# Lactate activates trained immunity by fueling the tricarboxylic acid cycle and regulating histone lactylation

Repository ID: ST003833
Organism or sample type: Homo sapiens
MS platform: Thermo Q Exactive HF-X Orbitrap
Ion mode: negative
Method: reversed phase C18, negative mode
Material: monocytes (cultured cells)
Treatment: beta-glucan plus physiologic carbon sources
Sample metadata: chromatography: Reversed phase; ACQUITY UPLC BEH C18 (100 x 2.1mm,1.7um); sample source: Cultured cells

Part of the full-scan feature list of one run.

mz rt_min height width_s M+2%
172.958 0.09 3.3e5 1 -
89.024 0.15 3.8e5 4 -
172.958 0.15 3.3e5 7 -
89.024 0.19 3.7e5 4 -
89.024 0.26 4.0e5 3 -
172.958 0.28 3.3e5 15 -
89.024 0.29 3.9e5 8 -
89.024 0.40 3.7e5 3 -
89.024 0.47 3.8e5 7 -
289.068 0.56 1.4e6 2 -
271.057 0.56 7.6e5 2 -
191.020 0.57 5.2e6 3 1
111.009 0.57 4.4e5 6 -
338.989 0.58 6.5e5 4 -
399.010 0.58 4.5e5 3 -
370.978 0.58 4.0e5 3 -
368.999 0.58 3.2e5 4 -
275.021 0.59 3.8e6 2 -
166.975 0.59 1.5e6 4 -
274.025 0.59 8.2e5 2 -
264.942 0.59 4.7e5 2 -
154.975 0.59 3.0e5 3 -
381.985 0.59 2.9e5 2 -
184.986 0.60 8.6e6 3 1
78.959 0.60 5.8e6 2 -
132.030 0.60 2.9e6 2 -
282.953 0.60 1.3e6 3 -
71.014 0.60 4.1e5 5 -
146.046 0.61 1.5e7 2 1
259.022 0.61 1.4e7 3 1
115.004 0.61 6.9e6 4 1
289.033 0.61 4.0e6 3 -
336.016 0.61 3.6e6 3 3
124.006 0.61 1.7e6 3 -
366.026 0.61 1.6e6 3 4
195.992 0.61 9.1e5 3 -
319.043 0.61 8.7e5 3 -
152.002 0.61 6.4e5 2 -
445.015 0.61 3.1e5 2 -
96.970 0.62 8.4e7 3 1
133.014 0.62 6.0e7 4 1
194.946 0.62 2.8e7 2 -
176.936 0.62 2.4e7 2 -
78.959 0.62 1.6e7 2 -
229.012 0.62 3.8e6 2 -
356.999 0.62 2.6e6 2 -
292.923 0.62 1.6e6 2 -
158.925 0.62 1.6e6 2 -
213.004 0.62 1.6e6 3 -
140.012 0.62 9.5e5 3 -
326.988 0.62 7.1e5 2 -
300.049 0.62 6.7e5 3 -
88.988 0.62 6.3e5 3 -
244.022 0.62 6.1e5 3 -
387.009 0.62 5.3e5 2 -
196.951 0.62 4.1e5 2 -
171.006 0.62 3.9e5 3 -
237.988 0.62 3.8e5 2 -
230.007 0.62 3.1e5 3 -
224.023 0.62 2.9e5 3 -
132.030 0.62 1.4e7 3 1
89.024 0.62 1.8e6 3 -
296.008 0.62 1.5e6 2 -
134.943 0.62 1.4e6 2 -
174.041 0.62 1.2e6 4 -
384.037 0.62 1.0e6 2 -
611.146 0.62 9.1e5 2 -
168.043 0.62 8.6e5 3 -
314.905 0.62 6.7e5 2 -
117.019 0.62 6.3e5 4 -
280.035 0.62 5.2e5 2 -
324.093 0.62 4.7e5 3 -
333.059 0.62 3.6e5 3 -
314.019 0.62 3.5e5 3 -
169.014 0.62 3.0e5 3 -
305.068 0.62 2.8e5 2 -
221.984 0.63 6.4e6 2 -
134.018 0.63 2.6e6 2 -
102.056 0.63 2.2e6 3 -
216.928 0.63 1.6e6 2 -
154.928 0.63 1.5e6 3 -
105.019 0.63 1.4e6 2 -
346.999 0.63 1.3e6 2 -
472.013 0.63 1.2e6 2 -
165.040 0.63 6.9e5 2 -
79.957 0.63 6.4e5 2 -
164.957 0.63 6.3e5 2 -
90.028 0.63 5.9e5 3 -
135.030 0.63 5.1e5 3 -
156.925 0.63 5.1e5 2 -
198.918 0.63 5.0e5 2 -
213.017 0.63 5.0e5 2 -
368.981 0.63 4.3e5 2 -
505.988 0.63 3.5e5 3 -
354.026 0.63 3.4e5 2 -
363.925 0.63 3.2e5 2 -
232.902 0.63 3.1e5 2 -
73.029 0.63 3.1e5 2 -
228.064 0.63 3.1e5 4 -
245.043 0.63 2.9e5 2 -
